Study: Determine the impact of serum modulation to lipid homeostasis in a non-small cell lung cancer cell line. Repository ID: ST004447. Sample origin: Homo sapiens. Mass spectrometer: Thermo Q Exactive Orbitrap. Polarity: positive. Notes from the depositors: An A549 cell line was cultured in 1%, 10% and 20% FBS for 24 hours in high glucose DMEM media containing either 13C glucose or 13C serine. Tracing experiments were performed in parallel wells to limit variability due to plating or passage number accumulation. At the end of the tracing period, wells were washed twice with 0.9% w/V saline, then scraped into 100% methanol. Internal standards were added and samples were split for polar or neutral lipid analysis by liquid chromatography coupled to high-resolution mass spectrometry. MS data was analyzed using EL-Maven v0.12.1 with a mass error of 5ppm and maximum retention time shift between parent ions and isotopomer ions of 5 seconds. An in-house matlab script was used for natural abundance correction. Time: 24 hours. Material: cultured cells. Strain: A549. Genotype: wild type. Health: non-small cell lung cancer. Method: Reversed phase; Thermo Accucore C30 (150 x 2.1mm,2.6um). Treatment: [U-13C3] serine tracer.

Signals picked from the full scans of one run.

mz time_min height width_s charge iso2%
723.511 18.14 3.1e6 7 1 8
327.077 18.14 1.7e6 6 1 -
764.573 18.14 1.7e6 11 1 -
551.328 18.14 1.5e6 7 1 -
818.567 18.14 1.2e6 7 - -
1370.956 18.14 9.3e5 5 1 58
835.621 18.14 9.3e5 5 - -
685.434 18.15 5.6e6 7 1 10
814.571 18.15 1.2e6 9 1 -
701.409 18.15 1.1e6 7 1 -
495.265 18.15 8.5e5 7 1 -
792.589 18.16 2.6e7 13 1 -
822.599 18.16 5.5e6 13 1 14
793.556 18.16 1.2e6 22 - -
906.606 18.16 8.6e5 6 1 22
692.558 18.17 1.3e7 11 1 9
704.522 18.17 2.9e6 6 1 -
766.540 18.18 2.3e7 6 1 107
625.518 18.18 1.6e6 5 1 -
736.527 18.18 1.5e6 5 1 -
788.519 18.18 1.2e6 6 1 65
730.537 18.20 5.6e6 7 1 -
709.553 18.20 4.9e6 5 1 9
832.581 18.22 2.1e6 21 1 -
674.511 18.23 4.7e6 7 1 11
768.491 18.24 8.1e5 8 1 -
494.565 18.25 1.1e6 6 1 -
886.630 18.25 8.5e5 10 1 18
810.599 18.27 7.5e7 21 1 14
583.508 18.27 5.3e6 6 1 10
754.537 18.27 4.0e6 7 1 -
724.527 18.28 2.2e8 6 1 15
746.510 18.28 1.0e7 7 1 11
361.273 18.29 8.2e5 7 1 -
742.574 18.30 1.2e7 9 1 -
798.599 18.31 9.2e6 11 1 13
609.523 18.31 1.2e6 7 1 11
750.542 18.32 6.3e7 7 1 18
596.565 18.32 1.1e6 6 1 11
719.605 18.32 1.0e6 6 1 -
768.588 18.32 7.1e7 8 1 12
794.604 18.32 4.6e7 7 1 12
772.524 18.32 3.3e6 6 1 12
785.603 18.32 1.5e6 3 - -
836.614 18.33 3.7e7 7 1 12
790.571 18.33 1.6e6 7 1 -
740.556 18.33 9.0e5 12 1 -
816.586 18.34 1.1e6 6 1 -
956.847 18.34 9.3e5 5 1 -
718.574 18.35 3.9e7 12 1 9
834.599 18.35 3.6e7 6 1 -
820.620 18.35 2.4e6 6 1 17
780.587 18.35 2.0e6 6 1 -
776.557 18.35 1.1e6 6 1 -
684.202 18.36 4.5e7 9 1 48
756.552 18.36 7.1e6 5 1 -
734.569 18.38 3.6e8 7 1 11
744.590 18.38 1.3e7 13 1 12
687.199 18.38 7.3e6 8 1 12
550.628 18.39 3.5e6 8 1 10
538.518 18.39 2.5e6 6 1 -
731.606 18.40 1.6e7 7 1 23
701.530 18.40 1.9e6 8 1 -
520.508 18.40 1.7e6 6 1 -
1138.857 18.40 1.2e6 6 1 -
540.525 18.40 8.9e5 6 1 -
766.674 18.41 1.7e6 7 1 -
782.565 18.42 2.8e7 15 - -
770.602 18.42 2.4e6 7 - -
704.557 18.42 2.2e6 10 - -
760.585 18.43 1.9e9 10 1 13
726.543 18.43 6.1e6 7 1 24
700.527 18.43 4.1e6 9 - -
220.838 18.43 1.1e6 10 - -
1162.854 18.43 9.1e5 8 1 -
1138.353 18.43 8.0e5 5 1 -
753.564 18.43 7.9e5 6 1 -
771.573 18.44 3.4e6 10 2 -
1151.362 18.44 2.0e6 7 2 -
799.541 18.44 1.2e6 14 - -
773.079 18.44 8.4e5 7 - -
771.605 18.45 1.0e6 8 - -
705.560 18.45 8.3e5 11 - -
803.629 18.46 1.3e7 10 1 13
794.567 18.46 1.5e6 6 1 -
783.066 18.46 9.9e5 11 - -
1162.355 18.46 8.4e5 7 - -
520.435 18.48 1.1e6 12 1 -
571.578 18.49 3.7e6 6 1 8
553.567 18.49 2.4e6 6 1 -
1164.371 18.49 1.1e6 7 2 -
785.083 18.49 1.7e6 9 - -
1177.879 18.49 8.0e5 5 2 -
730.573 18.50 2.4e6 12 1 -
1222.342 18.50 1.7e6 7 1 41
239.105 18.50 1.3e6 5 - -
786.599 18.51 5.8e8 12 1 14
783.569 18.51 1.2e7 15 - -
792.551 18.51 6.0e6 6 1 41
798.539 18.51 2.5e6 15 - -
1220.343 18.51 1.4e6 6 1 -
738.542 18.53 3.2e6 6 1 17
824.553 18.54 1.2e6 9 1 19
760.305 18.55 3.4e7 5 1 3
777.327 18.55 2.5e7 5 1 4
808.581 18.55 1.4e7 10 1 -
820.357 18.56 2.3e6 5 1 -
824.615 18.56 2.0e6 26 1 -
692.521 18.56 1.1e6 6 1 -
782.283 18.56 1.0e6 5 1 -
805.357 18.56 8.9e5 5 1 -
780.588 18.58 1.3e6 11 - -
832.581 18.59 4.3e6 9 1 -
740.520 18.59 2.0e6 8 1 -
776.558 18.59 1.3e6 8 1 25
810.599 18.61 1.9e8 9 1 -
718.538 18.61 5.1e7 8 1 35
862.630 18.61 5.5e6 13 1 16
577.518 18.61 4.5e6 8 1 8
706.574 18.62 3.0e6 11 1 11
750.543 18.63 1.2e7 7 1 14
757.621 18.63 7.9e5 8 1 -
766.534 18.64 3.7e6 6 1 -
744.554 18.65 9.7e7 7 1 24
836.615 18.65 2.9e7 13 1 13
726.543 18.65 7.0e6 8 1 13
603.534 18.65 6.7e6 6 1 7
688.527 18.66 1.3e6 7 1 -
774.316 18.66 1.3e6 5 1 -
889.649 18.66 1.3e6 11 1 -
791.342 18.67 9.6e5 5 1 -
817.424 18.67 8.3e5 157 - -
888.646 18.68 2.5e6 10 - -
768.553 18.71 1.4e8 6 1 80
627.534 18.71 1.1e7 6 1 9
738.543 18.73 7.6e6 6 1 14
732.590 18.73 5.9e6 14 1 -
790.534 18.73 5.0e6 8 1 77
793.568 18.73 2.8e6 11 - -
540.534 18.73 7.9e5 6 1 -
794.569 18.74 5.2e6 10 1 -
738.624 18.74 1.2e6 7 1 12
790.557 18.74 1.1e6 12 1 28
829.647 18.75 1.2e7 9 1 13
758.607 18.75 1.4e6 18 1 -
734.624 18.76 1.2e6 8 - -
764.639 18.76 9.2e5 8 - -
768.588 18.80 2.7e6 9 1 -
733.622 18.80 2.5e6 9 - -
735.628 18.80 1.3e6 9 1 -
575.540 18.81 4.4e6 5 1 6
782.605 18.81 1.7e6 11 1 14
580.495 18.81 1.3e6 5 1 -
540.503 18.81 1.1e6 6 1 -
537.535 18.85 3.2e6 9 1 -
818.605 18.86 2.5e6 10 1 -
809.653 18.86 1.1e6 11 1 49
752.560 18.87 9.2e6 7 1 15
1294.362 18.87 1.3e6 6 1 -
726.543 18.88 6.0e6 6 1 11
778.574 18.88 9.3e5 5 1 -
515.413 18.89 2.8e6 7 1 -
658.540 18.89 9.0e5 6 1 11
537.395 18.90 1.6e6 9 1 -
748.585 18.91 2.0e7 10 1 9
532.439 18.91 7.2e6 8 1 4
797.624 18.93 1.6e6 13 - -
774.601 18.94 8.8e7 12 1 12
812.613 18.94 5.0e7 29 1 13
779.631 18.94 3.8e7 10 1 11
800.616 18.94 2.4e7 12 1 14
776.559 18.94 8.5e6 6 1 14
797.586 18.94 1.8e6 12 - -
840.637 18.94 1.7e6 11 1 -
798.540 18.94 9.8e5 7 1 -
778.625 18.95 1.1e6 9 - -
758.222 18.96 4.9e7 8 1 63
718.575 18.97 3.1e7 11 1 -
838.631 18.97 1.3e7 12 1 -
796.582 18.97 4.2e6 12 - -
777.609 18.97 1.7e6 11 - -
740.558 18.97 1.4e6 17 1 -
822.598 18.97 1.0e6 12 - -
766.572 18.98 2.3e6 13 1 -
744.591 19.01 6.0e7 12 1 -
770.605 19.01 1.7e7 13 1 -
589.566 19.01 1.2e6 6 1 8
732.554 19.02 7.3e6 8 1 -
737.586 19.02 5.1e6 6 1 9
759.572 19.02 1.6e6 11 - -
771.573 19.03 2.5e6 7 - -
772.576 19.03 2.2e6 7 1 -
877.322 19.04 7.5e6 5 1 4
676.527 19.04 1.3e6 6 1 15
860.295 19.05 7.1e6 5 1 5
561.524 19.06 1.0e6 7 1 14
702.543 19.07 4.4e7 7 1 14
794.605 19.07 1.6e7 11 1 -
724.525 19.07 3.9e6 6 1 8
824.616 19.07 1.6e6 10 - -
750.540 19.08 8.0e5 9 1 -
728.559 19.09 1.0e7 8 1 14
742.574 19.10 9.9e5 15 1 -
720.590 19.11 3.5e7 12 1 10
820.621 19.11 3.0e6 14 1 -
558.509 19.11 1.8e6 5 1 7
522.597 19.12 1.8e6 5 1 7
827.634 19.12 8.6e5 26 - -
752.559 19.14 9.4e7 6 1 17
746.606 19.15 1.2e8 14 1 12
772.621 19.15 2.4e7 14 1 -
774.541 19.15 7.1e6 7 1 13
584.525 19.15 3.8e6 7 1 6
864.647 19.15 3.7e6 28 1 14
611.540 19.15 2.2e6 7 1 9
826.631 19.15 1.4e6 26 - -
796.522 19.17 1.0e6 8 1 17
778.574 19.18 3.5e6 11 1 -
660.556 19.18 1.5e6 6 1 9
768.587 19.19 4.6e6 14 1 -
774.626 19.19 2.2e6 13 - -
610.540 19.19 1.7e6 7 - -
704.560 19.19 1.7e6 7 1 15
1369.382 19.19 1.6e6 5 1 75
1368.382 19.19 1.0e6 6 - -
589.480 19.19 8.8e5 9 - -
890.663 19.24 1.9e6 13 1 -
796.620 19.25 1.7e7 10 1 11
796.585 19.25 3.2e6 7 1 36
818.602 19.25 8.1e5 9 1 -
770.570 19.27 5.8e6 6 1 -
599.610 19.27 4.2e6 5 1 8
581.599 19.27 2.0e6 5 1 9
621.591 19.27 1.4e6 5 1 7
794.708 19.28 6.4e6 7 1 11
773.579 19.28 1.2e6 6 - -
755.578 19.29 3.3e6 6 1 12
822.636 19.29 2.4e6 11 1 15
785.654 19.30 6.6e6 7 1 23
784.584 19.31 4.7e6 10 1 -
762.600 19.32 1.2e8 10 1 12
734.606 19.32 8.7e5 26 1 -
814.631 19.33 6.2e7 11 1 13
836.613 19.33 2.8e6 10 1 -
810.597 19.34 1.9e7 13 1 -
759.637 19.34 3.8e6 12 1 30
826.571 19.36 1.5e6 11 1 17
720.554 19.37 2.6e6 6 1 29
788.616 19.38 3.9e8 12 1 14
772.586 19.38 5.5e6 7 1 -
833.649 19.39 9.8e5 12 1 35
811.667 19.40 2.0e7 9 1 32
758.606 19.41 2.6e6 20 1 -
746.571 19.42 7.9e7 6 1 43
605.550 19.42 6.2e6 6 1 9
768.551 19.42 5.4e6 7 1 35
778.575 19.42 1.1e6 7 1 -
832.240 19.45 3.6e7 7 1 66
754.574 19.47 5.2e6 7 1 -
716.559 19.48 1.6e6 7 1 -
796.584 19.51 1.1e6 6 1 60
603.572 19.57 8.4e6 6 1 7
608.528 19.57 4.1e6 6 1 -
568.534 19.57 1.3e6 5 1 7
332.321 19.58 9.0e5 6 1 -
776.618 19.59 1.8e6 23 1 -
840.648 19.60 3.9e6 17 1 12
798.638 19.61 1.4e6 31 1 14
760.622 19.63 1.7e6 18 1 -
780.592 19.65 2.5e6 6 1 16
565.569 19.69 8.7e6 8 1 6
866.664 19.69 1.6e6 17 1 -
799.670 19.70 4.9e6 10 1 32
828.649 19.80 1.1e6 15 1 14
704.560 19.83 1.0e6 6 1 18
906.261 19.84 2.5e7 6 1 80
802.633 19.84 4.2e6 15 1 10
803.664 19.84 8.1e5 10 1 56
773.652 19.84 8.0e5 11 1 18
730.576 19.85 1.1e7 7 1 11
752.557 19.85 1.8e6 6 1 9
660.559 19.89 4.0e6 5 1 -
655.604 19.90 9.8e6 6 1 8
773.626 19.90 4.3e6 15 - -
591.496 19.91 3.2e6 6 1 6
313.274 19.91 2.7e6 6 1 -
551.504 19.91 2.1e6 6 1 4
780.591 19.91 1.5e6 6 1 -
612.557 19.92 1.3e7 6 1 7
586.541 19.92 7.0e6 6 1 7
577.519 19.92 2.3e6 6 1 6
772.622 19.93 9.5e6 16 - -
617.512 19.93 5.5e6 6 1 7
638.573 19.93 5.1e6 6 1 -
339.289 19.93 2.0e6 6 1 -
643.528 19.94 1.5e6 6 1 8
662.572 19.96 1.2e6 6 1 9
627.642 20.01 8.4e6 5 1 8
609.631 20.01 3.6e6 5 1 8
649.623 20.01 3.3e6 5 1 8
829.679 20.01 1.0e6 9 1 31
848.653 20.01 9.8e5 16 1 -
748.622 20.04 8.0e6 12 1 10
810.684 20.04 1.3e6 6 1 76
813.685 20.05 9.1e7 10 1 56
835.666 20.05 8.0e6 9 1 52
822.740 20.05 7.6e6 9 1 12
774.637 20.06 1.3e7 12 1 11
681.619 20.08 4.1e6 6 1 10
686.574 20.09 1.3e6 6 1 10
826.676 20.11 9.4e5 6 1 37
548.504 20.12 3.0e6 6 1 5
824.651 20.14 1.2e6 14 - -
774.602 20.15 1.2e6 11 1 -
646.613 20.15 1.0e6 6 1 30
850.668 20.15 9.6e5 13 1 -
842.663 20.15 5.4e6 14 1 12
980.279 20.16 1.8e7 6 1 88
892.679 20.17 9.7e5 13 1 -
787.670 20.18 2.5e7 12 1 48
816.649 20.18 8.9e6 16 1 11
839.700 20.18 8.6e5 10 1 44
790.633 20.19 3.8e6 12 1 10
809.652 20.20 1.9e6 9 1 40
868.679 20.28 1.1e6 21 - -
631.604 20.30 1.2e7 6 1 8
636.559 20.30 5.5e6 6 1 -
596.566 20.30 1.9e6 5 1 8
344.321 20.30 1.2e6 5 1 -
332.321 20.30 1.1e6 6 1 -
817.707 20.36 3.4e6 10 1 6
1054.300 20.46 1.3e7 6 1 98
593.599 20.46 8.1e6 6 1 7
827.701 20.47 1.2e6 11 - -
791.692 20.48 1.0e6 10 1 -
508.546 20.55 1.4e6 5 1 6
802.689 20.61 2.4e6 11 - -
803.692 20.61 2.0e6 12 1 -
850.675 20.62 1.9e6 6 1 65
810.682 20.62 9.7e5 5 1 58
828.694 20.63 7.9e6 5 1 67
614.572 20.65 7.5e6 6 1 7
801.686 20.65 4.8e6 12 - -
619.527 20.65 2.9e6 5 1 6
579.535 20.65 1.8e6 5 1 3
645.543 20.65 1.8e6 6 1 8
313.274 20.65 9.0e5 6 1 -
640.588 20.66 5.4e6 6 1 6
341.305 20.66 1.2e6 6 1 -
655.673 20.68 1.3e7 5 1 9
637.663 20.68 4.9e6 5 1 8
677.655 20.68 4.4e6 6 1 8
654.667 20.68 8.2e5 6 - -
648.630 20.71 4.4e6 6 1 81
630.619 20.71 1.6e6 6 1 65
1128.318 20.72 1.1e7 5 1 -
670.611 20.72 1.5e6 5 1 77
812.699 20.81 2.8e6 5 1 75
622.614 20.81 1.1e6 7 1 -
834.680 20.81 8.0e5 6 1 91
841.716 20.87 2.4e6 11 1 45
870.695 20.91 4.5e6 11 1 12
844.679 20.91 2.7e6 15 - -
845.682 20.94 1.3e6 13 - -
920.710 20.94 9.6e5 11 1 19
815.701 20.95 4.2e7 12 1 55
837.682 20.95 3.4e6 10 1 51
802.669 20.95 8.1e5 12 1 12
648.629 20.96 2.1e6 6 1 26
1203.336 20.97 1.3e7 6 1 68
1202.335 20.97 1.0e7 6 - -
666.640 21.13 1.2e6 5 1 103
1276.355 21.18 8.2e6 6 1 -
536.577 21.21 1.2e6 5 1 6
565.605 21.30 1.7e6 5 1 6
642.603 21.31 1.9e6 6 1 8
647.559 21.31 7.9e5 6 1 8
1351.374 21.38 8.8e6 6 1 80
1350.374 21.38 6.2e6 6 - -
650.645 21.45 6.9e6 6 1 109
634.641 21.45 2.8e6 5 1 7
632.634 21.45 2.6e6 5 1 -
674.633 21.45 2.6e6 5 1 7
672.626 21.45 2.3e6 5 1 -
732.616 21.53 8.8e5 6 1 -
699.596 21.56 2.9e7 7 1 10
721.577 21.56 5.6e6 6 1 7
744.653 21.56 1.1e6 6 1 10
898.726 21.69 1.3e6 20 1 15
873.714 21.82 7.9e5 32 - -
584.561 21.85 1.8e6 7 1 6
872.711 21.86 1.5e6 29 - -
712.645 21.91 7.8e5 8 1 10
966.755 21.92 1.4e6 8 1 27
882.734 21.98 3.7e6 5 1 16
942.754 22.12 1.6e6 7 1 23
968.770 22.14 1.6e6 15 1 -
731.692 22.16 9.6e6 6 1 10
736.647 22.16 1.2e6 5 1 12
512.472 22.17 9.3e5 6 1 -
